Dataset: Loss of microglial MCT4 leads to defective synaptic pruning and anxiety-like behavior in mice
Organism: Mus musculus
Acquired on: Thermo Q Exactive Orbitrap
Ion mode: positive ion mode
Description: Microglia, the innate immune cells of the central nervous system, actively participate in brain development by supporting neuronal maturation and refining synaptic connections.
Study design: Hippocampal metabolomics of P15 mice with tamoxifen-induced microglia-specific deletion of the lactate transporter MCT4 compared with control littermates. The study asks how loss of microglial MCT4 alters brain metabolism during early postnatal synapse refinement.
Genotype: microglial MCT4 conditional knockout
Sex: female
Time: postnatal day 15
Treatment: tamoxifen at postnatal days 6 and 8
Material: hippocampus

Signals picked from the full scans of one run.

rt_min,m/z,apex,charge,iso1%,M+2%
0.79,128.987,6.6e4,-,-,-
0.79,123.062,6.3e4,-,-,-
0.79,242.536,6.1e4,-,-,-
0.79,142.991,5.4e4,-,-,-
0.79,229.975,2.5e5,-,-,-
0.79,214.004,2.5e5,-,-,-
0.79,222.504,2.2e5,-,-,-
0.79,182.029,1.9e5,-,-,-
0.79,122.974,1.1e5,-,-,-
0.79,154.984,1.0e5,-,-,-
0.79,243.017,8.7e4,-,-,-
0.79,223.523,8.1e4,-,-,-
0.79,111.023,7.7e4,-,-,-
0.79,234.928,6.0e4,-,-,-
0.79,220.891,5.5e4,-,-,-
0.79,131.534,5.4e4,-,-,-
0.79,212.043,4.7e4,-,-,-
0.80,214.518,1.2e5,-,-,-
0.80,102.038,7.9e4,-,-,-
0.80,145.036,5.2e4,-,-,-
0.81,224.949,7.0e4,-,-,-
0.81,578.022,6.9e4,-,-,-
0.81,223.006,5.4e4,-,-,-
0.81,107.518,5.3e4,-,-,-
0.81,117.066,5.3e4,-,-,-
0.81,307.083,2.8e5,2,27,-
0.81,308.073,1.0e5,-,-,-
0.81,308.076,8.1e4,-,-,-
0.81,308.106,7.6e4,-,-,-
0.81,656.139,7.1e4,-,-,-
0.81,233.059,6.2e4,-,-,-
0.82,182.528,7.9e4,-,-,-
0.82,76.021,6.7e4,-,-,-
0.82,383.992,5.2e4,-,-,-
0.83,246.019,1.6e5,-,-,-
0.83,199.017,1.3e5,-,-,-
0.83,537.059,7.2e4,-,-,-
0.83,170.982,4.7e4,-,-,-
0.83,195.029,4.4e5,-,-,-
0.83,218.024,1.3e5,-,-,-
0.83,136.005,1.2e5,-,-,-
0.83,156.518,1.0e5,-,-,-
0.83,152.521,1.0e5,-,-,-
0.83,175.002,9.2e4,-,-,-
0.83,312.027,8.4e4,-,-,-
0.83,220.507,7.7e4,-,-,-
0.83,190.003,7.5e4,-,-,-
0.83,177.007,5.8e4,-,-,-
0.84,405.023,3.9e5,-,-,-
0.84,213.019,3.7e5,-,-,-
0.84,203.996,2.6e5,-,-,-
0.84,389.050,2.3e5,-,-,-
0.84,373.086,2.0e5,-,-,-
0.84,149.033,1.1e5,-,-,-
0.84,427.005,1.0e5,-,-,-
0.84,524.103,8.6e4,-,-,-
0.84,242.502,8.3e4,-,-,-
0.84,121.966,7.9e4,-,-,-
0.84,395.068,7.9e4,-,-,-
0.84,164.991,6.4e4,-,-,-
0.84,290.045,6.3e4,-,-,-
0.84,281.528,6.2e4,-,-,-
0.84,487.027,6.2e4,-,-,-
0.84,138.043,6.1e4,-,-,-
0.84,228.991,6.0e4,-,-,-
0.84,103.521,5.6e4,-,-,-
0.84,166.991,4.8e4,-,-,-
0.84,425.928,4.8e4,-,-,-
0.84,255.029,6.2e5,-,-,-
0.84,185.984,4.4e5,-,-,-
0.84,115.029,4.0e5,-,-,-
0.84,211.039,3.0e5,-,-,-
0.84,126.537,2.3e5,-,-,-
0.84,297.962,1.9e5,-,-,-
0.84,216.018,1.8e5,-,-,-
0.84,170.013,1.8e5,-,-,-
0.84,230.010,1.6e5,-,-,-
0.84,560.079,1.6e5,-,-,-
0.84,106.023,1.4e5,-,-,-
0.84,115.964,1.4e5,-,-,-
0.84,153.041,1.3e5,-,-,-
0.84,113.035,1.2e5,-,-,-
0.84,274.972,1.1e5,-,-,-
0.84,188.023,1.1e5,-,-,-
0.84,260.008,1.1e5,-,-,-
0.84,230.983,1.0e5,-,-,-
0.84,152.002,1.0e5,-,-,-
0.84,320.007,9.9e4,-,-,-
0.84,254.045,9.7e4,-,-,-
0.84,174.034,9.5e4,-,-,-
0.84,137.525,9.1e4,-,-,-
0.84,281.990,8.3e4,-,-,-
0.84,269.006,8.3e4,-,-,-
0.84,181.006,8.1e4,-,-,-
0.84,275.980,7.9e4,-,-,-
0.84,232.013,7.9e4,-,-,-
0.84,242.001,7.5e4,-,-,-
0.84,304.034,7.3e4,-,-,-
0.84,190.964,7.2e4,-,-,-
0.84,318.999,7.1e4,-,-,-
0.84,301.034,6.7e4,-,-,-
0.84,193.002,6.5e4,-,-,-
0.84,242.935,6.4e4,-,-,-
0.84,245.077,6.3e4,-,-,-
0.84,202.485,6.2e4,-,-,-
0.84,189.958,5.2e4,-,-,-
0.84,229.155,5.0e4,-,-,-
0.85,135.003,4.5e5,-,-,-
0.85,268.104,2.4e5,-,-,-
0.85,248.149,2.2e5,-,-,-
0.85,212.946,2.0e5,-,-,-
0.85,174.992,1.4e5,-,-,-
0.85,331.915,1.3e5,-,-,-
0.85,231.991,1.1e5,-,-,-
0.85,238.000,8.8e4,-,-,-
0.85,190.988,8.7e4,-,-,-
0.85,315.943,8.1e4,-,-,-
0.85,234.928,7.6e4,-,-,-
0.85,253.972,6.0e4,-,-,-
0.85,393.018,6.0e4,-,-,-
0.85,243.990,5.4e4,-,-,-
0.85,284.134,5.1e4,-,-,-
0.85,243.027,4.7e4,-,-,-
0.85,123.044,1.1e5,-,-,-
0.86,151.938,3.8e4,-,-,-
0.87,168.014,1.0e5,-,-,-
0.87,83.038,4.2e4,-,-,-
0.87,126.987,1.5e5,-,-,-
0.87,196.009,5.1e4,-,-,-
0.87,275.934,5.0e4,-,-,-
0.87,243.017,4.9e4,-,-,-
0.87,210.061,4.3e4,-,-,-
0.87,177.980,3.2e4,-,-,-
0.88,154.059,2.3e5,-,-,-
0.89,191.935,5.7e4,-,-,-
0.89,108.518,4.4e4,-,-,-
0.89,115.964,1.7e5,-,-,-
0.89,287.980,8.7e4,-,-,-
0.89,170.033,7.3e4,-,-,-
0.91,156.995,3.8e4,-,-,-
0.92,165.055,1.7e5,-,-,-
0.92,190.071,8.1e4,-,-,-
0.92,242.983,5.7e4,-,-,-
0.92,147.044,5.5e4,-,-,-
0.92,154.999,4.6e4,-,-,-
0.92,173.117,3.8e4,-,-,-
0.92,101.509,3.6e4,-,-,-
0.92,136.076,2.5e5,-,-,-
0.92,75.055,2.1e5,-,-,-
0.92,110.016,1.6e5,-,-,-
0.92,90.523,7.9e4,-,-,-
0.92,119.049,5.7e4,-,-,-
0.92,81.014,5.7e4,-,-,-
0.92,141.953,4.7e4,-,-,-
0.92,70.065,3.6e4,-,-,-
0.93,125.096,5.3e4,-,-,-
0.93,227.201,4.8e4,-,-,-
0.93,165.983,3.1e4,-,-,-
0.94,176.038,5.2e4,-,-,-
0.95,180.012,4.8e4,-,-,-
0.95,211.941,4.6e5,-,-,-
0.95,200.526,4.6e5,-,-,-
0.95,136.048,1.9e5,-,-,-
0.95,153.998,1.9e5,-,-,-
0.95,90.008,1.7e5,-,-,-
0.95,359.017,1.5e5,-,-,-
0.95,400.044,1.1e5,-,-,-
0.95,189.018,7.2e4,-,-,-
0.95,245.161,6.4e4,-,-,-
0.95,239.011,6.1e4,-,-,-
0.95,138.043,4.1e4,-,-,-
0.95,161.970,3.9e4,-,-,-
0.95,259.985,3.8e4,-,-,-
0.95,184.990,3.6e4,-,-,-
0.95,243.027,3.1e4,-,-,-
0.96,192.540,3.8e5,2,14,-
0.96,255.006,1.7e5,-,-,-
0.96,307.044,1.3e5,-,-,-
0.96,198.008,1.3e5,-,-,-
0.96,119.001,1.1e5,-,-,-
0.96,181.032,8.2e4,-,-,-
0.96,369.014,6.4e4,-,-,-
0.96,221.014,4.3e4,-,-,-
0.96,187.127,4.0e4,-,-,-
0.96,125.038,3.7e4,-,-,-
0.96,141.965,3.7e4,-,-,-
0.96,113.000,3.3e4,-,-,-
0.96,162.998,1.0e5,-,-,-
0.96,90.529,7.7e4,-,-,-
0.96,284.099,6.4e4,-,-,-
0.96,174.535,5.1e4,-,-,-
0.96,287.087,4.6e4,-,-,-
0.96,239.034,4.5e4,-,-,-
0.96,131.980,3.9e4,-,-,-
0.97,213.979,1.7e5,-,-,-
0.97,197.985,1.3e5,-,-,-
0.97,110.017,1.2e5,-,-,-
0.97,81.070,7.1e4,-,-,-
0.97,218.959,7.1e4,-,-,-
0.97,172.953,6.9e4,-,-,-
0.97,128.019,5.5e4,-,-,-
0.97,154.967,5.5e4,-,-,-
0.97,144.066,3.6e4,-,-,-
0.97,311.957,4.4e4,-,-,-
0.98,129.026,6.2e4,-,-,-
0.99,322.077,3.8e5,1,13,-
0.99,241.155,2.2e5,-,-,-
0.99,209.015,8.7e4,-,-,-
0.99,149.019,8.0e4,-,-,-
0.99,204.980,8.0e4,-,-,-
0.99,230.034,4.9e4,-,-,-
0.99,98.995,4.4e4,-,-,-
0.99,113.007,3.9e4,-,-,-
0.99,201.029,1.0e5,-,-,-
0.99,238.928,9.5e4,-,-,-
0.99,182.978,6.5e4,-,-,-
0.99,181.123,4.7e4,-,-,-
0.99,100.014,4.4e4,-,-,-
0.99,125.964,3.3e4,-,-,-
1.00,211.132,3.6e4,-,-,-
1.00,344.059,1.6e5,-,-,-
1.00,127.039,4.6e4,-,-,-
1.00,170.958,4.4e4,-,-,-
1.00,151.097,3.7e4,-,-,-
1.01,189.007,6.7e4,-,-,-
1.01,86.097,6.4e5,1,7,-
1.01,110.016,1.7e5,-,-,-
1.01,110.017,1.4e5,-,-,-
1.01,133.975,8.3e4,-,-,-
1.01,77.043,5.1e4,-,-,-
1.01,269.284,4.4e4,-,-,-
1.01,241.216,3.9e4,-,-,-
1.01,136.931,3.6e4,-,-,-
1.01,164.136,3.5e4,-,-,-
1.02,153.066,1.1e5,-,-,-
1.02,173.078,9.8e4,-,-,-
1.02,182.977,9.5e4,-,-,-
1.02,77.001,4.6e4,-,-,-
1.02,154.999,4.4e4,-,-,-
1.02,135.970,3.5e4,-,-,-
1.02,121.101,3.5e4,-,-,-
1.02,182.962,3.4e4,-,-,-
1.02,143.082,4.9e4,-,-,-
1.02,185.042,4.5e4,-,-,-
1.02,154.050,4.5e4,-,-,-
1.02,124.087,3.2e4,-,-,-
1.03,175.048,1.4e5,-,-,-
1.03,82.519,3.1e4,-,-,-
1.04,90.009,2.3e5,-,-,-
1.04,143.959,4.5e4,-,-,-
1.04,393.018,3.4e4,-,-,-
1.04,108.518,5.1e4,-,-,-
1.04,296.971,3.9e4,-,-,-
1.04,326.920,3.1e4,-,-,-
1.05,115.964,3.0e5,-,-,-
1.05,229.155,5.7e4,-,-,-
1.05,100.513,4.1e4,-,-,-
1.05,242.525,3.7e4,-,-,-
1.05,150.128,3.4e4,-,-,-
1.05,70.065,3.1e4,-,-,-
1.05,113.968,1.1e5,-,-,-
1.05,197.993,4.6e4,-,-,-
1.05,112.520,4.5e4,-,-,-
1.05,117.982,3.7e4,-,-,-
1.05,236.972,3.2e4,-,-,-
1.05,183.138,3.1e4,-,-,-
1.06,218.139,1.1e5,-,-,-
1.06,252.944,6.6e4,-,-,-
1.06,275.960,3.4e4,-,-,-
1.06,199.169,3.6e4,-,-,-
1.06,147.990,3.5e4,-,-,-
1.06,106.029,3.4e4,-,-,-
1.06,83.086,2.8e4,-,-,-
1.08,90.008,2.3e5,-,-,-
1.08,212.001,3.3e4,-,-,-
1.08,100.033,1.7e5,-,-,-
1.08,98.509,1.4e5,-,-,-
1.08,181.015,4.7e4,-,-,-
1.09,182.977,9.9e4,-,-,-
1.09,113.967,8.9e4,-,-,-
1.09,111.023,8.8e4,-,-,-
1.09,262.165,7.5e4,-,-,-
1.09,161.970,4.0e4,-,-,-
1.09,164.067,3.8e4,-,-,-
1.09,104.532,3.4e4,-,-,-
1.09,173.117,3.4e4,-,-,-
1.09,227.128,3.3e4,-,-,-
1.09,183.986,9.1e4,-,-,-
1.09,157.029,3.9e4,-,-,-
1.10,130.978,4.9e4,-,-,-
1.10,264.990,3.9e4,-,-,-
1.10,189.477,3.8e4,-,-,-
1.10,131.979,3.8e4,-,-,-
1.10,186.981,1.6e5,-,-,-
1.10,193.974,1.6e5,-,-,-
1.10,126.990,1.2e5,-,-,-
1.10,164.930,1.2e5,-,-,-
1.10,145.035,8.6e4,-,-,-
1.10,187.127,4.9e4,-,-,-
1.10,242.873,4.4e4,-,-,-
1.10,132.531,3.7e4,-,-,-
1.10,213.185,3.3e4,-,-,-
1.11,82.019,5.6e4,-,-,-
1.11,144.066,4.6e4,-,-,-
1.11,225.016,4.2e4,-,-,-
1.11,280.962,3.3e4,-,-,-
1.12,94.547,4.3e4,-,-,-
1.12,100.513,3.9e4,-,-,-
1.12,230.009,3.5e4,-,-,-
1.12,182.996,4.7e4,-,-,-
1.12,139.048,4.3e4,-,-,-
1.12,122.097,4.3e4,-,-,-
1.12,115.029,4.2e4,-,-,-
1.12,170.958,3.5e4,-,-,-
1.13,154.486,7.9e4,-,-,-
1.13,136.076,3.5e4,-,-,-
1.13,167.020,3.4e4,-,-,-
1.14,130.008,6.8e5,-,-,-
1.14,104.030,4.4e5,-,-,-
1.14,72.937,2.3e5,-,-,-
1.14,90.008,2.0e5,-,-,-
1.14,154.997,1.7e5,-,-,-
1.14,154.984,1.5e5,-,-,-
1.14,180.472,7.6e4,-,-,-
1.14,142.978,6.1e4,-,-,-
1.14,70.514,5.8e4,-,-,-
1.14,100.014,4.5e4,-,-,-
1.14,117.982,4.5e4,-,-,-
1.14,119.014,3.3e4,-,-,-
1.14,153.139,1.7e5,-,-,-
1.14,160.076,9.0e4,-,-,-
1.14,131.534,7.9e4,-,-,-
1.14,73.532,6.2e4,-,-,-
1.14,181.084,4.5e4,-,-,-
1.14,168.010,2.9e4,-,-,-
1.15,176.014,2.7e5,-,-,-
1.15,103.032,1.4e5,-,-,-
1.15,144.043,6.8e4,-,-,-
1.15,101.509,5.4e4,-,-,-
1.15,380.887,5.1e4,-,-,-
1.15,106.029,4.9e4,-,-,-
1.15,150.128,4.6e4,-,-,-
1.15,219.988,4.3e4,-,-,-
1.15,150.996,4.2e4,-,-,-
1.15,391.284,3.6e4,-,-,-
1.15,153.033,3.6e4,-,-,-
1.15,169.006,3.4e4,-,-,-
1.15,190.979,3.3e4,-,-,-
1.15,98.961,3.3e4,-,-,-
1.15,141.965,3.2e4,-,-,-
1.15,113.036,5.8e4,-,-,-
1.15,143.959,4.4e4,-,-,-
1.15,78.500,4.0e4,-,-,-
1.15,143.981,4.0e4,-,-,-
1.15,212.001,3.4e4,-,-,-
1.15,135.970,3.4e4,-,-,-
1.16,130.534,1.1e5,-,-,-
1.16,188.458,8.1e4,-,-,-
1.16,199.015,5.0e4,-,-,-
1.16,147.077,4.6e4,-,-,-
1.16,332.933,4.2e4,-,-,-
1.16,182.962,3.9e4,-,-,-
1.16,269.921,3.4e4,-,-,-
1.16,155.071,3.3e4,-,-,-
1.16,181.029,3.1e4,-,-,-
1.16,310.860,2.9e4,-,-,-
1.17,68.993,3.2e5,-,-,-
1.17,182.977,9.5e4,-,-,-
1.17,163.491,8.6e4,-,-,-
1.17,323.888,7.8e4,-,-,-
1.17,181.015,4.9e4,-,-,-
1.17,236.995,4.0e4,-,-,-
1.17,138.991,3.5e4,-,-,-
1.17,275.960,3.3e4,-,-,-
1.17,127.112,3.3e4,-,-,-
1.17,139.999,3.1e4,-,-,-
1.17,312.943,3.1e5,-,-,-
1.17,208.039,2.4e5,-,-,-
1.17,171.035,2.2e5,-,-,-
1.17,126.972,2.2e5,-,-,-
1.17,367.150,1.8e5,-,-,-
1.17,207.985,1.7e5,-,-,-
1.17,199.030,1.7e5,-,-,-
1.17,123.049,1.5e5,-,-,-
1.17,185.024,1.4e5,-,-,-
1.17,255.944,1.2e5,-,-,-
1.17,261.917,1.2e5,-,-,-
1.17,226.951,9.5e4,-,-,-
1.17,245.945,7.2e4,-,-,-
1.17,217.105,6.6e4,-,-,-
1.17,210.933,6.5e4,-,-,-
1.17,260.011,6.4e4,-,-,-
1.17,184.990,6.0e4,-,-,-
1.17,107.517,6.0e4,-,-,-
1.17,190.993,5.8e4,-,-,-
1.17,159.006,5.7e4,-,-,-
1.17,296.971,5.5e4,-,-,-
1.17,141.051,5.1e4,-,-,-
1.17,144.024,4.7e4,-,-,-
1.17,157.029,4.6e4,-,-,-
